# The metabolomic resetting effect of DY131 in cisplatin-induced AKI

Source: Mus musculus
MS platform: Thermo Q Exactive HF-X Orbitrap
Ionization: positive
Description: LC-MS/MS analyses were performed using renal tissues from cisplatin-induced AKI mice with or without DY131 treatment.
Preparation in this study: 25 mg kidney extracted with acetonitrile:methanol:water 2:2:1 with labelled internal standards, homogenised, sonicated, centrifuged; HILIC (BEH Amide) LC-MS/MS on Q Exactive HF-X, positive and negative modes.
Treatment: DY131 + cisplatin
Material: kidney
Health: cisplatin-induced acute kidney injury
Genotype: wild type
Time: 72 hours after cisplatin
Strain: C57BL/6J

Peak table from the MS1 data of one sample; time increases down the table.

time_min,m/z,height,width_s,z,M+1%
4.98,226.2,8.1e4,6,-,-
4.98,95.1,5.3e4,18,-,-
4.98,738.4,4.4e4,6,-,-
4.99,189.1,1.8e5,5,-,-
4.99,271.1,1.4e5,6,-,-
4.99,185.0,1.2e5,20,-,-
4.99,342.2,8.0e4,4,-,-
5.01,255.1,8.2e4,6,-,-
5.01,250.1,4.9e4,6,-,-
5.01,889.5,3.7e4,6,-,-
5.02,117.1,3.7e5,7,-,-
5.02,228.1,1.1e5,7,-,-
5.02,195.0,8.2e4,20,-,-
5.02,186.1,5.7e4,5,-,-
5.02,293.1,4.5e4,6,-,-
5.02,991.9,3.9e4,8,-,-
5.02,70.1,3.1e4,11,-,-
5.04,183.1,3.8e5,5,-,-
5.04,948.2,5.9e4,11,-,-
5.04,256.3,4.8e4,5,-,-
5.04,291.1,4.7e4,7,-,-
5.04,320.1,3.5e4,8,-,-
5.05,239.1,1.0e5,4,-,-
5.05,256.1,7.0e4,7,-,-
5.05,962.6,5.1e4,9,1,72
5.05,992.6,4.7e4,10,-,-
5.05,904.2,4.4e4,5,-,-
5.05,298.0,4.4e4,17,-,-
5.05,933.2,4.3e4,6,-,-
5.05,268.1,3.1e4,9,-,-
5.05,146.1,2.6e4,11,-,-
5.07,99.1,3.9e5,22,-,-
5.07,200.1,1.2e5,4,-,-
5.07,339.0,1.2e5,15,-,-
5.07,234.1,9.2e4,5,-,-
5.07,201.0,8.9e4,20,-,-
5.07,237.1,6.9e4,6,-,-
5.07,96.0,6.3e4,18,-,-
5.07,323.0,6.2e4,17,-,-
5.07,977.6,6.0e4,9,-,-
